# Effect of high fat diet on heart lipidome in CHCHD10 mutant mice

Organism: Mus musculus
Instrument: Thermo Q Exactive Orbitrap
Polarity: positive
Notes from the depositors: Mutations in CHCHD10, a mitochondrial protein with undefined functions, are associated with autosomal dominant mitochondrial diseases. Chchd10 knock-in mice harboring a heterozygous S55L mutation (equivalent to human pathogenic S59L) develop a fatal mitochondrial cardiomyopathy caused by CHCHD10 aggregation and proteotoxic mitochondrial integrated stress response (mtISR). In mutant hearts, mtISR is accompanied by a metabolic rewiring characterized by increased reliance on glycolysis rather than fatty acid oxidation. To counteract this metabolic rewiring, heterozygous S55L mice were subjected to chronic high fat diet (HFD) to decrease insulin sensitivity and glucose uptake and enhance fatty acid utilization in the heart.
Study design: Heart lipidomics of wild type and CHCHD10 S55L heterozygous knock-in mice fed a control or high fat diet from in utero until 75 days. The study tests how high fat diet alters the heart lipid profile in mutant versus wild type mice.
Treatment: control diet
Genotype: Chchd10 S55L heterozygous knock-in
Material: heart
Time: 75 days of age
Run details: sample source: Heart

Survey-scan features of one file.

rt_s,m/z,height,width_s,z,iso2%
1353,798.643,2.8e6,14,1,24
1353,778.690,2.8e6,8,1,-
1353,551.504,2.7e6,8,1,-
1353,740.674,1.8e6,7,1,-
1353,726.659,1.8e6,8,1,-
1353,764.676,1.5e6,7,1,-
1353,676.622,1.0e6,7,-,-
1353,712.645,8.5e5,5,-,-
1353,804.708,7.8e5,8,-,-
1353,822.722,7.1e5,5,-,-
1353,848.738,5.9e5,14,-,-
1353,665.572,5.2e5,7,1,-
1354,838.748,6.6e6,10,1,-
1354,547.472,2.7e6,10,1,-
1354,821.723,7.4e5,7,-,-
1354,435.346,7.1e5,6,-,-
1354,832.711,6.7e5,9,-,-
1354,915.782,5.9e5,10,-,-
1354,916.707,5.3e5,27,-,-
1354,803.712,4.5e5,5,-,-
1354,858.725,4.0e5,14,-,-
1354,790.691,3.9e5,7,-,-
1355,746.629,3.0e6,10,1,-
1355,1006.783,4.2e5,9,-,-
1355,873.754,3.3e5,18,-,-
1356,850.498,1.8e6,14,-,-
1356,621.628,1.7e6,14,1,-
1356,810.717,1.3e6,15,1,-
1356,851.482,1.0e6,12,1,-
1356,1054.295,9.7e5,8,1,88
1356,782.684,7.6e5,14,1,-
1356,772.643,7.5e5,9,-,-
1356,847.736,6.8e5,16,-,-
1356,880.754,6.7e5,22,-,-
1356,629.553,5.7e5,10,-,-
1356,1187.751,5.3e5,8,1,-
1356,934.804,4.1e5,29,-,-
1356,762.596,3.6e5,12,-,-
1357,337.273,2.9e6,21,1,-
1357,617.513,2.4e6,10,1,-
